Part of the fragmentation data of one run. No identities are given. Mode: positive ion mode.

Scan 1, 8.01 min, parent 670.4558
strong (>30%): 171.0138 392.3080 391.3025 670.4555 644.5896 172.0153
medium (5-30%): 173.0121 645.5930 393.3083 385.2327

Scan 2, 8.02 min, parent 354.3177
strong (>30%): 117.0733 131.0891
medium (5-30%): 313.2920 147.0845 99.0617 113.0790 135.0832 149.0987 115.0566 331.3024

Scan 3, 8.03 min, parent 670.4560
strong (>30%): 171.0141 391.3080 392.3065 644.5906
medium (5-30%): 172.0150 645.5871 155.0213 393.3074 622.0312 173.0112

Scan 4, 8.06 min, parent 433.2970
strong (>30%): 247.0123 229.0010 232.9973 213.0053 197.0111
medium (5-30%): 231.0138 248.0150 179.0021 198.9927 167.0714

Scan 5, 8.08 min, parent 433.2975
strong (>30%): 247.0128 229.0008 197.0115 232.9963 213.0075 231.0153 217.0027
medium (5-30%): 198.9924 248.9926 214.9854

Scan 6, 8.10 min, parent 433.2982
strong (>30%): 247.0112 229.0008 232.9964 213.0066 197.0108
medium (5-30%): 231.0152 217.0004 178.9991 214.9882 164.9861

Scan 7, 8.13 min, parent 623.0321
strong (>30%): 540.0057 623.0310 477.9889 558.0150
medium (5-30%): 393.9698 475.9926 455.9867 171.0136 413.9766 415.9730

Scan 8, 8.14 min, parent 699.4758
strong (>30%): 699.4777
medium (5-30%): 229.0015 117.0917 697.4533 355.0692 175.1347 233.1715 313.1923 291.2155 247.0151

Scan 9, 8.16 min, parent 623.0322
strong (>30%): 540.0052 623.0305 477.9888 558.0159
medium (5-30%): 393.9711 475.9929 455.9866 171.0140 415.9719 413.9761

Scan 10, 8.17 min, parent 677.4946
strong (>30%): 117.0900 175.1331 233.1752 675.4854
medium (5-30%): 291.2173 115.0766 577.5078 157.1228 176.1335 674.4240

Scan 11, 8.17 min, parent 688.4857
strong (>30%): 117.0913 175.1330 233.1748 389.2521 291.2229
medium (5-30%): 171.0162 685.4650 176.1379 115.0752 447.2919

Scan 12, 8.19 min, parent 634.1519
strong (>30%): 634.1502
medium (5-30%): 357.0679 358.0670 356.0704 225.0584 301.0581 302.0588 300.0645 227.0399 359.0670

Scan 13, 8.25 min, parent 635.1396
strong (>30%): 633.1485 635.1393
medium (5-30%): 633.4557 167.0559 633.3843 224.0691 422.9933 225.0641 227.0336 223.0611

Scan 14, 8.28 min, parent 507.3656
strong (>30%): 507.3643
medium (5-30%): 195.0987 251.1234 313.2687 229.1418 203.0297 505.3889
weak (<5%): 147.1158 155.1426 197.0464

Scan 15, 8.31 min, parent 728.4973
strong (>30%): 728.4971
medium (5-30%): 175.1314 117.0926 233.1760 726.5261 186.1232 291.2142 725.4990 313.1988 389.2384

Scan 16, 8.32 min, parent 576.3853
strong (>30%): 576.3821
medium (5-30%): 573.3958 573.4424 165.0875 228.9988 574.4572 239.0964 153.0548 287.1499 177.1096

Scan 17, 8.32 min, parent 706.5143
strong (>30%): 117.0903 175.1317 233.1746
medium (5-30%): 115.0715 176.1376 291.2197 703.5276 704.5133 704.4741 116.0817

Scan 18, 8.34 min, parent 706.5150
strong (>30%): 175.1325 117.0922 233.1753
medium (5-30%): 115.0765 291.2151 234.1835 251.1845 706.5051 176.1380 367.2706

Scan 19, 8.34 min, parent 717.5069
strong (>30%): 175.1349 117.0910 233.1754 715.5014 291.2145 717.5104 313.1956
medium (5-30%): 389.2516 331.2067 576.5026

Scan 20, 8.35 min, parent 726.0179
strong (>30%): 117.0902 233.1745 175.1328 291.2158 389.2500 331.2083
medium (5-30%): 723.4713 447.2948 186.1229 115.0743

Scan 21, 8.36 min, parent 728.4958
strong (>30%): 728.4965
medium (5-30%): 186.1245 233.1746 175.1314 117.0884 389.2502 505.3422 447.2852 726.1439
weak (<5%): 725.1437

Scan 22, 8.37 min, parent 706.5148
strong (>30%): 175.1325 117.0915 233.1739
medium (5-30%): 431.0865 355.0725 356.0661 137.1053 299.0592 223.0653 349.2599

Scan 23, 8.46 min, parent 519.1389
strong (>30%): 299.0615 167.0557
medium (5-30%): 225.0429 344.9747 300.0613 281.0494 223.0652 301.0605 239.0948 283.0294

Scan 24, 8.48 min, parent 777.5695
strong (>30%): 777.5693
medium (5-30%): 355.0702 184.0743
weak (<5%): 359.0279 299.0635 360.0310 356.0735 357.0595 223.0621 165.0919

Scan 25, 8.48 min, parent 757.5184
strong (>30%): 757.5181
medium (5-30%): 184.0733 175.1327 117.0911 291.2185 233.1741 186.1248 176.1358 133.0876
weak (<5%): 447.2900

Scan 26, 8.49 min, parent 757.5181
strong (>30%): 757.5162
medium (5-30%): 184.0730 175.1319 117.0912 233.1729 186.1234 291.2168
weak (<5%): 176.1351 313.1992 389.2418

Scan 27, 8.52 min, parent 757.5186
strong (>30%): 757.5173
medium (5-30%): 184.0736 233.1755 117.0913 175.1326 186.1251 389.2473 291.2151
weak (<5%): 737.5002 447.2946

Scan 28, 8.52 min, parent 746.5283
strong (>30%): 175.1346 117.0903 233.1746 291.2155 389.2506 447.2922
medium (5-30%): 505.3357 176.1382 313.2007 621.4230

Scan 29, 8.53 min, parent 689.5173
strong (>30%): 689.5168
medium (5-30%): 355.0694 299.0589 357.0682
weak (<5%): 356.0698 167.0568 300.0643 223.0649 224.0633 359.0249

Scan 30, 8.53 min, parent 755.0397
strong (>30%): 233.1750 175.1337 186.1224 117.0913 447.2902 389.2507 291.2176 184.0739 215.1411
medium (5-30%): 563.3735

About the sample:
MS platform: maXis
Sample: method: C18 reversed phase LC, maXis Q-TOF, ESI positive; run type: blank
Dataset: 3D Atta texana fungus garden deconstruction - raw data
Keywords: Atta texana, Fungus-growing Atta texana
